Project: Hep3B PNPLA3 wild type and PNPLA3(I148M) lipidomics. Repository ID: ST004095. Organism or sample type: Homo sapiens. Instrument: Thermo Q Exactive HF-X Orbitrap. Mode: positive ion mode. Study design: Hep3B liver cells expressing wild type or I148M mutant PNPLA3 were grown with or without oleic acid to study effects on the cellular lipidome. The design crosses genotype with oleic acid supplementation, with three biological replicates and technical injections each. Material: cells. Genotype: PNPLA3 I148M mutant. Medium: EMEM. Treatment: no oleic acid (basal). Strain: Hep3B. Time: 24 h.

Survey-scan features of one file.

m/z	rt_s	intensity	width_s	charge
918.6932	948	5.8e5	6	-
214.4549	948	5.5e5	16	-
659.5991	948	5.0e5	27	-
658.5100	949	1.6e6	429	-
775.6408	949	9.2e5	22	-
848.6157	950	4.5e6	7	1
1365.8985	950	2.9e6	5	1
1355.8785	950	1.7e6	6	1
1139.8132	950	1.6e6	6	1
1382.9256	950	1.5e6	6	1
658.5516	950	1.1e6	6	1
1144.7696	950	9.6e5	6	1
657.5435	950	9.4e5	6	-
1387.8788	950	9.3e5	5	1
1372.9037	950	7.6e5	5	1
1148.7883	950	7.4e5	8	1
664.5874	951	4.9e6	5	-
669.5428	951	4.2e6	5	1
748.5842	951	2.1e6	8	1
664.6349	951	1.9e6	6	-
685.5165	951	1.7e6	5	1
600.5562	951	1.1e6	6	1
1225.1024	951	8.8e5	5	1
652.5881	951	8.4e5	7	-
313.2736	951	6.6e5	9	-
341.3049	951	6.4e5	8	-
1188.0333	951	5.9e5	4	-
483.4085	951	5.6e5	226	-
1251.1169	951	5.4e5	5	-
621.4853	951	5.3e5	5	-
711.5322	951	5.2e5	9	-
1289.1332	951	5.1e5	4	1
806.6480	952	4.6e6	6	1
766.6552	952	4.2e6	6	1
690.6033	952	1.9e6	6	1
605.5114	952	1.6e6	6	1
647.5604	952	7.7e5	6	1
327.2890	952	5.7e5	6	-
631.5272	953	1.4e6	12	1
695.5584	953	1.2e6	7	1
626.5720	953	1.1e6	11	1
1154.8138	953	9.2e5	6	1
813.8006	953	5.5e5	8	-
1178.8137	954	3.5e6	5	1
774.6375	954	1.8e6	25	-
872.6397	954	1.4e6	18	1
1208.8080	954	5.3e5	13	-
716.6186	954	1.3e6	5	-
717.6157	954	1.2e6	10	1
721.5749	954	9.0e5	5	1
850.6308	955	4.8e6	7	1
826.6643	955	6.0e5	13	-
824.6525	959	4.1e6	19	1
839.7004	959	2.4e6	25	1
781.2501	960	7.7e5	7	-
794.1708	960	7.2e5	8	-
214.4507	960	5.1e5	15	-
806.6056	961	8.2e5	8	1
877.6400	961	7.5e5	10	1
787.7372	962	8.8e5	17	1
850.6687	963	2.7e6	21	1
920.6371	963	6.5e5	13	1
838.6299	964	2.1e6	26	-
813.6143	964	8.4e5	18	-
890.6638	964	6.1e5	18	1
593.5978	965	4.0e6	11	1
615.5800	965	9.6e5	11	-
1006.8601	965	9.1e5	77	-
1356.9097	966	5.8e6	7	1
656.5951	966	4.1e6	6	-
634.6132	966	3.7e6	5	1
1361.8644	966	2.9e6	7	1
616.6040	966	2.7e6	7	1
678.6503	966	8.8e5	6	-
846.6225	967	6.5e6	31	1
658.5964	967	1.1e6	69	-
794.6051	967	9.8e5	7	1
661.6119	967	6.2e5	11	1
892.6789	968	3.1e6	17	1
839.6331	968	1.2e6	24	-
868.6053	968	5.0e5	26	-
1174.7796	969	8.3e5	6	1
792.6730	969	6.8e5	7	-
810.6844	969	1.8e6	4	1
832.6639	969	1.4e6	5	1
716.6215	969	6.5e5	5	-
793.6768	969	6.2e5	18	-
648.6277	969	5.7e5	9	-
695.5582	970	2.2e6	5	1
690.6029	970	2.0e6	5	1
1179.8462	970	1.6e6	6	1
1184.7996	970	1.2e6	6	1
1162.8187	971	6.3e6	6	1
850.6306	971	1.5e6	5	1
711.5321	971	6.6e5	5	1
652.6233	971	5.3e5	5	-
669.5429	973	2.2e6	5	1
664.5876	973	1.6e6	5	-
685.5172	973	7.0e5	6	1
824.6973	976	5.6e5	6	1
